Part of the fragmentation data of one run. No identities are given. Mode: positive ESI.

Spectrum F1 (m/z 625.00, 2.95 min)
s (over 20%): 115.0546	133.0651	262.1085	170.0614	142.0654	169.0763	116.0527	147.0806	105.0691	140.0490
m (5 to 20%): 279.1340	130.0541	168.0680	107.0499

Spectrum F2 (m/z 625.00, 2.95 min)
s (over 20%): 115.0547	133.0655	170.0615	142.0656	262.1084	169.0766	116.0528	140.0495
m (5 to 20%): 105.0693	147.0810	279.1348	305.1258	168.0682	200.0721

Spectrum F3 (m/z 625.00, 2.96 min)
s (over 20%): 115.0546	133.0652	170.0613	142.0655	169.0763	116.0529
m (5 to 20%): 140.0494	262.1082	305.1259	147.0810	105.0691	200.0717	279.1348	188.0710

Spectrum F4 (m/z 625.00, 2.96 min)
s (over 20%): 115.0548	169.0766	170.0617	142.0655	116.0537	133.0653	140.0499
m (5 to 20%): 305.1255	200.0719	262.1085	246.0781	177.0985	188.0715	148.0403

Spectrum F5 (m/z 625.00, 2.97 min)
s (over 20%): 115.0546	305.1254	169.0767	200.0714	170.0615	142.0655	246.0777	116.0545	140.0497
m (5 to 20%): 148.0405	133.0655	174.0565	177.0986	245.0928

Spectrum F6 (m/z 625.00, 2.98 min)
s (over 20%): 115.0546	305.1251	200.0715	169.0764	246.0773	170.0623	148.0401	142.0655	174.0564	245.0927	116.0549	177.0983	138.0556	140.0495

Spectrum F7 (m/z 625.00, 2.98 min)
s (over 20%): 305.1253	200.0715	115.0546	169.0766	246.0776	148.0403	138.0556	174.0564	245.0933	177.0988	166.0508	142.0649	170.0618	218.0823

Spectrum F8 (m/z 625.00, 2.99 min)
s (over 20%): 305.1256	169.0766	200.0714	115.0546	138.0558	246.0779	177.0984	166.0511	148.0410	387.2229	120.0805	130.0625	174.0561	160.0731

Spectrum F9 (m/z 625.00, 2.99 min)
s (over 20%): 169.0767	305.1266	115.0545	138.0557	200.0715	177.0983	166.0511	387.2238	357.1460	246.0781	120.0799	160.0727	144.0801	315.2022

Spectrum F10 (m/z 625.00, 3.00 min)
s (over 20%): 169.0766	138.0559	177.0979	115.0543	387.2233	166.0512	120.0803	160.0731	130.0622	315.2031	144.0794	357.1456	136.0745	305.1285

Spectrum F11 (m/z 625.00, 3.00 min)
s (over 20%): 177.0978	169.0764	138.0555	387.2229	115.0549	130.0615	120.0799	160.0728	315.2024	144.0802	357.1450	136.0755	152.0664	166.0518

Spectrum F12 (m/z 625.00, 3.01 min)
s (over 20%): 177.0980	387.2238	138.0560	315.2025	144.0798	160.0729	120.0805	130.0614	115.0547	136.0749	169.0772	157.0514	215.1136	152.0655

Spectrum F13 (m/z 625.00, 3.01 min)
s (over 20%): 177.0983	315.2021	387.2225	138.0559	144.0798	160.0723	120.0803	115.0543	130.0614	136.0746	157.0507	169.0772	152.0656	139.1118

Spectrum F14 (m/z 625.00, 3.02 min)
s (over 20%): 315.2032	177.0986	138.0559	160.0732	387.2242	144.0797	139.1120	120.0804	157.0517	115.0548	130.0586	401.2046	167.0784	91.0543

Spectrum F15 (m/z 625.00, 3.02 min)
s (over 20%): 315.2029	177.0983	138.0558	130.0549	160.0726	139.1122	387.2231	157.0508	144.0809	120.0797	401.2032	115.0549	232.0611	305.1577

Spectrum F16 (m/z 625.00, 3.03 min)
s (over 20%): 315.2028	138.0555	130.0536	177.0983	139.1120	160.0723	157.0508	387.2228	144.0796	120.0806	305.1570	232.0616	115.0546	401.2028

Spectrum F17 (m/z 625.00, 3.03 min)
s (over 20%): 130.0524	138.0558	315.2029	177.0980	160.0728	157.0506	84.0450	305.1572	139.1122	387.2235	212.1286	120.0804	229.1546	100.1126

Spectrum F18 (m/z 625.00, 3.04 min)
s (over 20%): 130.0510	138.0554	84.0448	212.1281	229.1544	177.0974	305.1573	315.2021	100.1121	157.0505	387.2221	160.0729	120.0801
m (5 to 20%): 455.1515

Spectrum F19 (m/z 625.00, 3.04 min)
s (over 20%): 130.0508	84.0449	212.1284	229.1548	100.1123	305.1572	157.0504	177.0981	138.0554
m (5 to 20%): 315.2018	387.2232	85.0288	120.0805	160.0724

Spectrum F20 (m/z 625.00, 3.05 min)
s (over 20%): 130.0505	84.0449	212.1285	229.1550	100.1124	305.1570
m (5 to 20%): 157.0504	177.0978	85.0291	387.2231	83.0857	106.0655	138.0561	120.0806

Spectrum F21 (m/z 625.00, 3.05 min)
s (over 20%): 130.0504	84.0447	212.1284	229.1548	100.1122	305.1573
m (5 to 20%): 157.0503	177.0982	85.0292	387.2228	106.0655	83.0858	102.0552	77.0388

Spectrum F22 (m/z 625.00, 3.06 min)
s (over 20%): 130.0508	84.0447	212.1286	229.1551	305.1578	100.1124
m (5 to 20%): 157.0503	177.0980	85.0288	387.2232	106.0657	83.0862	102.0552	213.1274

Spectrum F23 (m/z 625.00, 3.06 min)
s (over 20%): 130.0507	212.1283	84.0448	229.1547	305.1570	100.1124	157.0504
m (5 to 20%): 387.2236	106.0654	177.0983	85.0287	108.0453	83.0859	102.0556

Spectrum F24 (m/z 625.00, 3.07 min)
s (over 20%): 130.0506	212.1284	305.1572	84.0446	229.1550	100.1123	157.0501
m (5 to 20%): 387.2231	177.0981	106.0655	108.0453	85.0290	83.0858	102.0557

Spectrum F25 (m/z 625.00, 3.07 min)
s (over 20%): 130.0507	212.1284	305.1574	84.0448	229.1548	100.1125	157.0502
m (5 to 20%): 387.2234	85.0290	177.0985	106.0656	83.0858	102.0554	213.1289

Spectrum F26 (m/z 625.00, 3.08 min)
s (over 20%): 130.0504	212.1285	84.0448	229.1550	305.1575	100.1126
m (5 to 20%): 157.0501	85.0291	387.2232	177.0979	83.0857	102.0553	315.2027	106.0653

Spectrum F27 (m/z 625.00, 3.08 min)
s (over 20%): 130.0504	212.1286	84.0447	229.1548	100.1124	305.1573
m (5 to 20%): 85.0291	315.2029	387.2235	177.0981	83.0859	102.0556	157.0504	106.0654

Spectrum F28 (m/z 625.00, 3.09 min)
s (over 20%): 130.0506	212.1287	84.0448	229.1551	100.1125	305.1577
m (5 to 20%): 85.0291	387.2237	315.2034	177.0981	106.0658	83.0858	183.1499	102.0551

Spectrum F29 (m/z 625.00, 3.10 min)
s (over 20%): 130.0505	212.1284	229.1551	84.0448	305.1577	100.1126	387.2240
m (5 to 20%): 85.0290	106.0655	177.0984	315.2037	157.0504	83.0859	102.0556

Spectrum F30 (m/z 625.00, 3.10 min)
s (over 20%): 130.0505	305.1574	212.1287	387.2236	229.1551	84.0448	100.1123
m (5 to 20%): 106.0654	157.0502	177.0987	85.0291	208.0615	77.0389	355.1867

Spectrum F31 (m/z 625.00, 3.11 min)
s (over 20%): 130.0510	305.1577	387.2237	212.1285	229.1550	84.0448	100.1123	307.1659	177.0986	355.1866	208.0613
m (5 to 20%): 157.0502	106.0654	120.0805

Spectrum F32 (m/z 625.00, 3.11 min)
s (over 20%): 305.1575	130.0516	212.1284	387.2241	208.0615	307.1658	355.1871	100.1126
m (5 to 20%): 177.0983	229.1545	84.0450	120.0805	306.1623	157.0508

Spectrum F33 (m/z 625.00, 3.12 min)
s (over 20%): 305.1577	130.0519	212.1283	307.1662	355.1873	208.0612	387.2240
m (5 to 20%): 100.1126	177.0986	306.1619	319.1385	120.0808	238.0724	136.0733

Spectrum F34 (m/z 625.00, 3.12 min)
s (over 20%): 305.1577	212.1285	130.0519	355.1868	208.0609	307.1650	319.1382
m (5 to 20%): 387.2232	100.1124	306.1617	177.0982	120.0801	238.0719	168.1388

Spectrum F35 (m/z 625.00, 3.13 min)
s (over 20%): 305.1579	212.1282	130.0519	208.0613	355.1876	319.1381	307.1651
m (5 to 20%): 100.1126	387.2238	306.1623	120.0804	238.0721	177.0978	168.1387

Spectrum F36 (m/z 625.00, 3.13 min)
s (over 20%): 305.1577	212.1283	208.0611	355.1869	307.1654
m (5 to 20%): 130.0517	319.1381	306.1615	387.2241	100.1123	120.0801	177.0984	238.0720	168.1387

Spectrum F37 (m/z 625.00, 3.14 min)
s (over 20%): 305.1579
m (5 to 20%): 212.1283	208.0615	307.1657	306.1622	130.0526	355.1871	120.0806	100.1125	387.2238	319.1378	177.0983	238.0720	115.0545

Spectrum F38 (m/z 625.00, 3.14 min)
s (over 20%): 305.1581
m (5 to 20%): 306.1621	212.1284	208.0616	307.1654	130.0525	355.1867	387.2243	100.1126	120.0809	177.0990	393.2480	238.0726
w (up to 5%): 115.0545

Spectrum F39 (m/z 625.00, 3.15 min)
s (over 20%): 305.1577
m (5 to 20%): 306.1620	212.1282	387.2233	208.0614	307.1653	130.0522	355.1867	120.0812	100.1123	177.0983	393.2470
w (up to 5%): 91.0547	115.0547

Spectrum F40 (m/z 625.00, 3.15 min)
s (over 20%): 305.1576	387.2238
m (5 to 20%): 306.1616	212.1281	208.0615	307.1656	130.0516	120.0803	355.1866	177.0981	100.1125	393.2469	160.0723	91.0547

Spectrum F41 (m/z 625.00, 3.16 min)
s (over 20%): 305.1577	387.2242	212.1285	208.0612	130.0519	120.0806	307.1660	177.0986
m (5 to 20%): 306.1634	355.1868	393.2467	152.0677	160.0724	150.0786

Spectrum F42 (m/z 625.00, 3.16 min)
s (over 20%): 387.2242	305.1575	393.2472	120.0806	212.1277	208.0616	130.0522	177.0985	307.1658	355.1874	215.1156	388.2266	150.0783
m (5 to 20%): 461.2605

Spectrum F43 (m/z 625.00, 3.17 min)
s (over 20%): 387.2235	393.2477	120.0803	208.0621	130.0526	212.1279	177.0983	307.1666	305.1579	461.2607	160.0729	215.1152	355.1865	224.0939

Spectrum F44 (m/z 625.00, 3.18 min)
s (over 20%): 393.2474	120.0807	387.2234	212.1273	130.0530	208.0616	177.0984	307.1661	259.1052	215.1144	152.0661	224.0916	160.0723	91.0548

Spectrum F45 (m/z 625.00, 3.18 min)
s (over 20%): 120.0804	212.1282	208.0620	177.0984	393.2475	130.0524	387.2234	307.1667	215.1137	259.1047	115.0550	169.0768	213.1201	224.0935

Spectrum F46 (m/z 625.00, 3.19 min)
s (over 20%): 120.0808	130.0534	212.1280	208.0622	177.0976	167.0625	127.0445	215.1145	169.0777	115.0548	259.1051	393.2474	387.2237	160.0729

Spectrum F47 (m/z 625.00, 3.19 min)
s (over 20%): 120.0803	167.0633	130.0522	208.0620	212.1272	127.0445	177.0983	215.1147	169.0773	115.0549	168.0735	140.0497	160.0728	183.0923

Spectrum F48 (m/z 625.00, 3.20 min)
s (over 20%): 167.0633	120.0806	130.0518	208.0615	177.0982	212.1281	215.1146	127.0423	169.0765	140.0499	115.0543	168.0731	183.0922	91.0546

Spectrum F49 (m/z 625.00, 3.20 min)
s (over 20%): 167.0628	120.0803	130.0524	212.1284	208.0613	177.0980	215.1145	140.0498	183.0918	115.0548	127.0423	169.0769	114.0618	149.0240

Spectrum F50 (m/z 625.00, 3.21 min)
s (over 20%): 167.0621	127.0443	120.0804	183.0918	130.0517	212.1277	215.1143	208.0617	140.0502	177.0977	169.0767	115.0545	455.1172	149.0241

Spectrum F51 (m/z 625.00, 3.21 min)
s (over 20%): 127.0424	167.0620	455.1169	183.0922	120.0811	208.0618	212.1285	169.0770	177.0983	130.0518	140.0500	215.1145	115.0547	387.2227

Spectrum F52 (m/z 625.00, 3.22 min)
s (over 20%): 127.0417	455.1165	167.0619	169.0760	120.0808	208.0620	130.0523	183.0920	215.1145	212.1283	177.0984	140.0503	115.0544	387.2231

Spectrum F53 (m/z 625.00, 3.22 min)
s (over 20%): 127.0416	455.1169	167.0615	169.0764	140.0499	120.0805	215.1140	208.0616	130.0522	177.0983	212.1283	115.0546	168.0688	387.2239

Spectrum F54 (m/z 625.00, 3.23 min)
s (over 20%): 167.0616	127.0422	169.0765	455.1167	140.0497	215.1147	177.0979	115.0545	208.0621	130.0520	120.0805	212.1283	168.0679	160.0733

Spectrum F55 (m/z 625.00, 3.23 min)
s (over 20%): 167.0611	169.0765	140.0498	127.0442	115.0544	215.1143	177.0982	120.0801	455.1166	168.0669	208.0615	212.1280	130.0515	114.0633

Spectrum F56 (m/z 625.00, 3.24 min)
s (over 20%): 167.0612	169.0766	140.0499	115.0545	215.1144	168.0673	177.0983	120.0802
m (5 to 20%): 185.0719	130.0527	127.0504	208.0625	425.1424	160.0734

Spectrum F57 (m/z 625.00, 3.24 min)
s (over 20%): 167.0610	169.0764	140.0496	115.0543	215.1147	168.0673	177.0980	120.0804
m (5 to 20%): 127.0503	185.0722	425.1418	160.0729	170.0812	389.1743

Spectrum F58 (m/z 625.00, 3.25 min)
s (over 20%): 169.0765	167.0611	140.0496	115.0545	215.1142	168.0684	177.0984	127.0511
m (5 to 20%): 120.0805	114.0644	185.0724	425.1420	389.1749	170.0801

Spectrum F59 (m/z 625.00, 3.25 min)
s (over 20%): 169.0766	167.0618	115.0547	140.0500	215.1145	127.0512	177.0978	168.0676	120.0804	184.0744	425.1436
m (5 to 20%): 114.0636	389.1762	280.1903

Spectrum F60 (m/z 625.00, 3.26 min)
s (over 20%): 169.0765	167.0621	215.1145	115.0547	127.0511	177.0977	425.1429	184.0745	140.0497	120.0801	168.0691	114.0645
m (5 to 20%): 280.1901	160.0734

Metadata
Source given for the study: cover crops
Method: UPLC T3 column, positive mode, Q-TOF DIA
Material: root exudate
Setting: hydroponic
Data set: CoverCrop RootExudates LCMS/MS DIA
